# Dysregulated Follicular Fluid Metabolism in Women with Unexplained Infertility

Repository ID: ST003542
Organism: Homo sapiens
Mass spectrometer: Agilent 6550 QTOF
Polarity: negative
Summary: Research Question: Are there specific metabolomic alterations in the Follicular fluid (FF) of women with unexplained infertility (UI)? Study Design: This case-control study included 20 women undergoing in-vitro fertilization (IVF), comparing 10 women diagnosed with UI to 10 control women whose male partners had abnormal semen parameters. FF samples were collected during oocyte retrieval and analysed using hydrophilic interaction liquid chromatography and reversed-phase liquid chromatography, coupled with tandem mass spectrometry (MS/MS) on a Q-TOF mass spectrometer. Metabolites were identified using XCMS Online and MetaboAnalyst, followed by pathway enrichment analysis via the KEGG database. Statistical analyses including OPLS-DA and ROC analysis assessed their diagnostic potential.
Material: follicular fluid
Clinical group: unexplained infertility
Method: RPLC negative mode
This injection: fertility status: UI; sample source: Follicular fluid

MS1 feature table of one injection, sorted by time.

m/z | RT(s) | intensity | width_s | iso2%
128.8886 | 59 | 3.8e4 | 20 | -
130.8854 | 59 | 3.7e4 | 14 | -
140.9143 | 59 | 1.0e4 | 20 | -
270.7925 | 63 | 4.4e4 | 23 | -
170.8288 | 63 | 9.5e3 | 13 | -
172.8265 | 63 | 8.4e3 | 13 | -
248.9559 | 67 | 7.3e5 | 16 | -
520.9034 | 67 | 5.5e5 | 13 | -
170.9402 | 67 | 1.3e5 | 19 | 29
268.7954 | 67 | 6.5e4 | 23 | -
442.8867 | 67 | 4.2e4 | 13 | -
266.7981 | 67 | 3.6e4 | 24 | -
306.9133 | 67 | 3.1e4 | 13 | -
364.8707 | 67 | 2.7e4 | 13 | -
180.9687 | 67 | 2.7e4 | 17 | -
536.8748 | 67 | 2.2e4 | 13 | -
346.8105 | 67 | 2.2e4 | 13 | -
424.8261 | 67 | 2.0e4 | 13 | -
422.8289 | 67 | 1.9e4 | 13 | -
366.8683 | 67 | 1.9e4 | 13 | -
344.8136 | 67 | 1.7e4 | 13 | -
500.8447 | 67 | 1.6e4 | 13 | -
224.9931 | 67 | 1.6e4 | 27 | -
150.8825 | 67 | 1.6e4 | 24 | -
286.8559 | 67 | 1.4e4 | 13 | -
210.8372 | 67 | 1.4e4 | 24 | -
152.8794 | 67 | 1.3e4 | 24 | -
288.8527 | 67 | 1.3e4 | 17 | -
126.9506 | 67 | 1.3e4 | 13 | -
348.8078 | 67 | 1.2e4 | 13 | -
308.9100 | 67 | 9.9e3 | 13 | -
208.8402 | 67 | 9.9e3 | 23 | -
228.8976 | 67 | 9.5e3 | 13 | -
502.8409 | 67 | 9.3e3 | 13 | -
278.8234 | 67 | 7.4e3 | 16 | -
230.8952 | 67 | 7.2e3 | 19 | -
482.7832 | 67 | 7.0e3 | 13 | -
426.8241 | 67 | 7.0e3 | 13 | -
102.9535 | 67 | 6.9e3 | 17 | -
480.7874 | 67 | 6.7e3 | 13 | -
276.8271 | 67 | 6.4e3 | 13 | -
112.9825 | 70 | 3.0e5 | 16 | 1
384.9292 | 70 | 2.4e5 | 13 | -
154.9700 | 70 | 1.3e5 | 16 | -
204.9660 | 70 | 6.5e4 | 16 | -
167.0168 | 70 | 5.5e4 | 17 | -
215.0274 | 70 | 1.1e4 | 20 | -
498.9076 | 70 | 1.1e4 | 16 | -
650.8568 | 70 | 6.7e3 | 12 | -
514.8828 | 70 | 6.4e3 | 12 | -
237.0864 | 76 | 1.3e5 | 16 | 5
295.0444 | 76 | 4.8e4 | 13 | 34
434.9902 | 76 | 8.9e3 | 10 | -
145.0575 | 76 | 8.5e3 | 13 | -
470.9149 | 76 | 8.2e3 | 10 | -
353.0015 | 76 | 7.4e3 | 13 | -
412.9569 | 76 | 6.7e3 | 13 | -
129.0514 | 76 | 6.5e3 | 15 | -
436.9877 | 76 | 6.5e3 | 10 | -
410.9599 | 76 | 6.4e3 | 13 | -
245.0872 | 87 | 7.6e3 | 30 | -
146.8626 | 94 | 1.2e4 | 398 | -
162.8349 | 99 | 4.1e4 | 429 | -
144.8657 | 101 | 1.4e4 | 394 | -
242.0746 | 120 | 4.9e4 | 19 | 2
292.0660 | 120 | 1.1e4 | 19 | 33
197.8035 | 137 | 1.5e5 | 425 | -
199.8002 | 142 | 6.7e4 | 425 | -
193.8105 | 144 | 7.6e3 | 422 | -
195.8065 | 146 | 1.3e5 | 425 | -
201.7970 | 155 | 1.4e4 | 425 | -
142.0621 | 210 | 1.2e4 | 59 | -
316.1265 | 256 | 4.0e5 | 17 | 2
374.0839 | 256 | 3.9e4 | 22 | 35
397.1714 | 282 | 1.7e4 | 27 | 37
255.8164 | 296 | 1.3e4 | 297 | -
221.8395 | 298 | 1.3e4 | 336 | -
219.8403 | 303 | 1.8e4 | 303 | -
257.8134 | 310 | 1.2e4 | 296 | -
395.1557 | 310 | 1.0e4 | 21 | -
421.1349 | 340 | 7.9e3 | 32 | 40
374.2147 | 343 | 2.8e4 | 13 | 31
309.1644 | 345 | 8.3e3 | 26 | -
223.8421 | 350 | 7.9e3 | 228 | -
164.8320 | 353 | 1.3e4 | 425 | -
185.8704 | 359 | 1.0e4 | 217 | -
293.1698 | 360 | 1.1e4 | 27 | -
347.2158 | 365 | 9.9e3 | 31 | -
381.1319 | 367 | 8.7e3 | 53 | -
525.2105 | 371 | 9.9e3 | 23 | 45
489.2351 | 372 | 3.2e4 | 25 | -
349.1049 | 372 | 1.2e4 | 55 | -
487.2977 | 383 | 2.5e4 | 12 | 38
491.2474 | 383 | 1.1e4 | 21 | -
345.2007 | 385 | 1.9e4 | 29 | -
497.2597 | 389 | 1.2e4 | 33 | 40
367.1526 | 395 | 2.1e5 | 44 | -
425.1094 | 395 | 1.3e4 | 40 | -
437.1305 | 401 | 7.8e3 | 60 | -
431.1763 | 402 | 1.2e4 | 28 | 6
